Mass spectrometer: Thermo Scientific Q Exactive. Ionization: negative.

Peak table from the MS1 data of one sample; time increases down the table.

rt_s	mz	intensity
75	243.160	2.4e5
75	333.091	2.3e5
75	93.035	2.3e5
75	273.134	2.2e5
75	173.118	2.1e5
75	167.071	2.1e5
75	162.982	1.9e5
75	199.134	1.9e5
75	183.066	1.8e5
75	201.113	1.6e5
75	259.118	1.5e5
75	192.049	1.5e5
75	155.108	1.5e5
75	229.144	1.5e5
75	305.172	1.4e5
75	215.092	1.4e5
75	291.124	1.3e5
75	147.066	1.3e5
75	182.009	1.3e5
75	227.129	1.2e5
75	187.134	1.2e5
75	164.035	1.2e5
75	243.992	1.2e5
75	256.155	1.1e5
75	231.087	9.8e4
75	97.066	9.4e4
75	239.092	7.9e4
75	213.113	7.6e4
75	141.071	3.9e5
75	171.066	2.8e5
75	214.145	1.8e5
75	201.077	1.7e5
75	133.051	1.6e5
75	173.045	1.2e5
75	187.061	1.2e5
75	272.935	1.2e5
75	470.183	1.2e5
75	84.028	1.1e5
75	227.092	9.2e4
75	173.956	8.7e4
75	126.936	7.6e4
75	111.045	6.2e4
76	181.916	3.7e5
76	180.923	3.1e5
76	138.860	1.9e5
76	105.955	1.6e5
76	182.921	1.2e5
76	202.026	1.2e5
76	105.920	1.1e5
76	113.989	8.6e4
76	158.989	8.4e4
76	181.014	7.3e4
76	197.020	6.1e4
76	238.969	2.6e5
76	171.958	1.6e5
76	313.946	1.5e5
76	312.945	9.7e4
76	123.020	7.6e4
76	112.923	7.3e4
76	131.091	7.0e4
76	245.845	5.6e4
76	197.049	4.7e4
77	316.979	3.0e5
77	98.967	1.5e5
77	220.996	1.4e5
77	158.082	9.1e4
77	221.800	8.9e4
77	123.009	8.2e4
77	223.798	8.0e4
77	172.098	5.9e4
77	140.035	5.3e4
77	153.030	5.1e4
78	103.957	3.4e5
78	203.930	1.7e5
78	135.929	1.6e5
78	235.974	1.3e5
78	318.974	1.1e5
78	205.928	8.2e4
78	187.935	7.7e4
78	237.971	7.3e4
78	322.967	5.5e4
78	96.009	8.6e4
78	338.998	7.8e4
78	155.046	6.8e4
78	130.059	6.6e4
78	171.020	6.5e4
78	125.036	6.4e4
78	328.984	5.5e4
78	400.977	5.3e4
79	299.006	2.9e5
79	256.995	2.1e5
79	180.877	2.1e5
79	150.902	1.3e5
79	182.874	8.8e4
79	106.986	8.6e4
79	188.073	8.0e4
79	215.837	7.4e4
79	137.927	7.3e4
79	218.067	6.8e4
79	315.949	6.8e4
79	147.908	6.7e4
79	228.932	6.6e4
79	157.994	6.1e4
79	128.072	5.8e4
79	392.965	5.0e4
79	286.974	5.0e4
79	113.036	4.9e4
79	114.936	4.9e5
79	143.915	2.1e5
79	398.982	1.3e5
79	235.953	7.9e4
79	240.968	6.8e4
79	232.082	6.1e4
79	247.810	5.9e4
79	114.056	5.9e4
79	191.056	5.8e4
79	75.029	5.4e4
80	140.963	3.6e5
80	99.926	2.1e5
80	118.993	1.9e5
80	76.012	1.2e5
80	139.015	7.8e4
80	90.971	7.4e4
80	112.015	8.2e4
80	162.020	6.0e4
80	133.997	5.9e4
80	105.019	5.4e4
80	178.973	5.1e4
80	102.028	5.1e4
80	151.051	5.0e4
81	116.935	2.3e5
81	110.025	6.9e4
81	125.024	4.6e4
82	141.071	2.8e5
82	232.975	1.0e5
82	381.009	7.8e4
82	106.025	6.1e4
82	480.985	5.6e4
82	129.031	4.8e4
82	140.964	3.4e5
83	113.025	1.9e5
83	224.803	2.3e5
83	105.955	9.1e4
83	222.915	5.0e4
84	226.801	9.7e4
84	242.007	6.3e4
86	189.008	1.0e5
86	192.965	4.9e4
87	530.279	7.4e4
87	157.976	4.8e4
89	183.898	1.6e5
89	270.942	7.4e4
89	139.903	6.1e4
89	185.896	5.5e4
90	137.905	1.6e5
90	188.905	8.1e4
90	401.956	5.8e4
90	259.970	4.7e4
91	85.974	1.6e5
91	107.036	8.9e4
92	94.972	4.8e5
92	305.023	8.2e4
93	92.011	1.4e5
93	301.980	5.7e4
93	227.041	5.7e4
93	222.952	5.5e4
93	172.040	3.2e5
93	180.878	1.3e5
93	204.066	1.3e5
93	219.977	1.2e5
93	239.032	1.1e5
93	248.973	1.1e5
93	225.994	1.1e5
93	169.017	9.9e4
93	263.012	9.7e4
93	319.953	8.9e4
93	149.047	6.9e4
93	158.913	5.2e4
94	159.056	2.4e5
94	188.035	9.3e4
94	96.960	8.0e4
94	160.914	7.5e4
94	177.967	5.9e4
94	157.914	5.1e4
94	82.954	5.1e4
94	123.989	3.8e5
94	119.077	2.4e5
94	124.991	1.8e5
94	182.046	1.6e5
94	246.008	1.4e5
94	167.020	1.1e5
94	237.950	1.1e5
94	202.091	8.2e4
94	270.751	5.8e4
95	201.822	5.3e4
96	118.993	2.0e5
97	88.015	2.8e5
97	88.999	1.1e5
97	512.268	6.1e4
97	176.817	2.0e5
